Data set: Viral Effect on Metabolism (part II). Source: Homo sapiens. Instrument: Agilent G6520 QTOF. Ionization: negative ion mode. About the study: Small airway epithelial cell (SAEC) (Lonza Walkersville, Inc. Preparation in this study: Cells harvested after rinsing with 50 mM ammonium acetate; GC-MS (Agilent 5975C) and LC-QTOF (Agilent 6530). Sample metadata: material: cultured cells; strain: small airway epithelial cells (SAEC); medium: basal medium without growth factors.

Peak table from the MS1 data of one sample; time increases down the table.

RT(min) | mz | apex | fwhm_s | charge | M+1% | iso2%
24.84 | 204.913 | 1.2e3 | 135 | - | - | -
24.84 | 448.987 | 1.1e3 | 57 | - | - | -
24.86 | 476.836 | 1.5e3 | 9 | - | - | -
24.86 | 297.027 | 1.2e3 | 27 | - | - | -
24.89 | 408.284 | 1.9e3 | 10 | - | - | -
24.89 | 196.994 | 1.5e3 | 47 | - | - | -
24.89 | 339.030 | 1.1e3 | 27 | - | - | -
24.92 | 255.026 | 1.3e3 | 7 | - | - | -
24.97 | 198.956 | 1.5e3 | 60 | - | - | -
24.97 | 380.903 | 1.3e3 | 28 | - | - | -
24.99 | 293.890 | 2.8e3 | 220 | - | - | -
25.01 | 325.022 | 1.4e3 | 69 | - | - | -
25.04 | 456.831 | 1.8e3 | 186 | - | - | -
25.06 | 247.055 | 3.6e3 | 43 | - | - | -
25.09 | 255.022 | 1.5e3 | 24 | - | - | -
25.09 | 271.080 | 1.1e3 | 6 | - | - | -
25.11 | 609.351 | 1.3e3 | 194 | - | - | -
25.12 | 132.997 | 1.3e3 | 122 | - | - | -
25.14 | 196.904 | 1.4e3 | 17 | - | - | -
25.17 | 435.284 | 1.5e3 | 39 | - | - | -
25.17 | 167.024 | 1.1e3 | 39 | - | - | -
25.19 | 274.881 | 2.7e3 | 233 | - | - | -
25.19 | 263.040 | 1.3e3 | 13 | - | - | -
25.19 | 450.315 | 1.2e3 | 12 | - | - | -
25.19 | 448.264 | 1.1e3 | 10 | - | - | -
25.21 | 461.289 | 1.2e3 | 60 | - | - | -
25.22 | 414.872 | 2.5e3 | 228 | - | - | -
25.24 | 247.053 | 3.4e3 | 10 | - | - | -
25.24 | 260.919 | 1.5e3 | 214 | - | - | -
25.29 | 249.025 | 2.6e3 | 100 | - | - | -
25.29 | 397.864 | 2.5e3 | 232 | - | - | -
25.29 | 412.824 | 1.6e3 | 199 | - | - | -
25.31 | 358.879 | 2.3e3 | 153 | - | - | -
25.32 | 475.298 | 1.1e3 | 37 | - | - | -
25.36 | 271.080 | 1.3e3 | 12 | - | - | -
25.39 | 195.033 | 1.3e3 | 45 | - | - | -
25.41 | 780.028 | 1.2e3 | 125 | - | - | -
25.44 | 196.904 | 1.4e3 | 15 | - | - | -
25.44 | 473.277 | 1.3e3 | 34 | - | - | -
25.46 | 255.025 | 1.3e3 | 50 | - | - | -
25.47 | 430.834 | 1.1e3 | 119 | - | - | -
25.49 | 271.079 | 1.4e3 | 17 | - | - | -
25.54 | 234.923 | 3.8e3 | 264 | - | - | -
25.56 | 196.907 | 1.7e3 | 18 | - | - | -
25.56 | 270.934 | 1.2e3 | 40 | - | - | -
25.56 | 254.956 | 1.2e3 | 22 | - | - | -
25.59 | 473.844 | 1.3e3 | 177 | - | - | -
25.61 | 208.934 | 3.8e3 | 293 | - | - | -
25.61 | 337.234 | 1.1e3 | 121 | - | - | -
25.62 | 254.905 | 1.7e3 | 115 | - | - | -
25.62 | 881.025 | 1.4e3 | 372 | - | - | -
25.64 | 210.920 | 3.9e3 | 336 | - | - | -
25.64 | 459.315 | 1.5e3 | 7 | - | - | -
25.66 | 263.037 | 1.4e3 | 30 | - | - | -
25.67 | 176.930 | 2.9e3 | 162 | - | - | -
25.67 | 253.070 | 2.2e3 | 108 | - | - | -
25.67 | 439.874 | 1.3e3 | 79 | - | - | -
25.69 | 380.900 | 1.2e3 | 24 | - | - | -
25.72 | 132.997 | 1.4e3 | 27 | - | - | -
25.76 | 534.807 | 1.9e3 | 202 | - | - | -
25.76 | 196.992 | 1.3e3 | 10 | - | - | -
25.77 | 370.868 | 2.7e3 | 177 | - | - | -
25.77 | 155.060 | 1.4e3 | 87 | - | - | -
25.84 | 312.900 | 1.5e3 | 76 | - | - | -
25.84 | 116.998 | 1.2e3 | 87 | - | - | -
25.87 | 609.351 | 1.4e3 | 20 | - | - | -
25.89 | 214.916 | 2.0e3 | 9 | - | - | -
25.89 | 254.022 | 1.2e3 | 52 | - | - | -
25.92 | 435.283 | 1.6e3 | 59 | - | - | -
25.96 | 259.919 | 1.6e3 | 8 | - | - | -
25.96 | 263.038 | 1.4e3 | 27 | - | - | -
25.96 | 176.980 | 1.1e3 | 10 | - | - | -
25.97 | 205.053 | 1.1e3 | 16 | - | - | -
25.99 | 132.996 | 1.1e3 | 33 | - | - | -
26.04 | 352.857 | 3.2e3 | 195 | - | - | -
26.06 | 155.060 | 1.3e3 | 22 | - | - | -
26.06 | 439.874 | 1.3e3 | 54 | - | - | -
26.07 | 475.841 | 1.7e3 | 217 | - | - | -
26.07 | 196.903 | 1.5e3 | 33 | - | - | -
26.07 | 216.919 | 1.2e3 | 32 | - | - | -
26.16 | 430.832 | 1.2e3 | 17 | - | - | -
26.17 | 294.888 | 2.2e3 | 7 | - | - | -
26.21 | 380.904 | 1.5e3 | 57 | - | - | -
26.21 | 204.913 | 1.1e3 | 20 | - | - | -
26.24 | 259.921 | 1.9e3 | 58 | - | - | -
26.26 | 288.910 | 2.4e3 | 104 | - | - | -
26.27 | 271.080 | 1.2e3 | 27 | - | - | -
26.29 | 418.245 | 1.1e3 | 11 | - | - | -
26.31 | 318.889 | 1.3e3 | 29 | - | - | -
26.31 | 304.171 | 1.2e3 | 33 | - | - | -
26.32 | 214.914 | 2.5e3 | 154 | - | - | -
26.32 | 263.040 | 1.6e3 | 21 | - | - | -
26.32 | 390.962 | 1.1e3 | 23 | - | - | -
26.34 | 196.907 | 1.5e3 | 7 | - | - | -
26.34 | 311.902 | 1.3e3 | 111 | - | - | -
26.36 | 294.890 | 2.3e3 | 193 | 1 | 23 | -
26.36 | 364.889 | 1.5e3 | 192 | - | - | -
26.37 | 430.832 | 1.1e3 | 17 | - | - | -
26.39 | 195.034 | 1.1e3 | 6 | - | - | -
26.41 | 391.248 | 1.2e3 | 10 | - | - | -
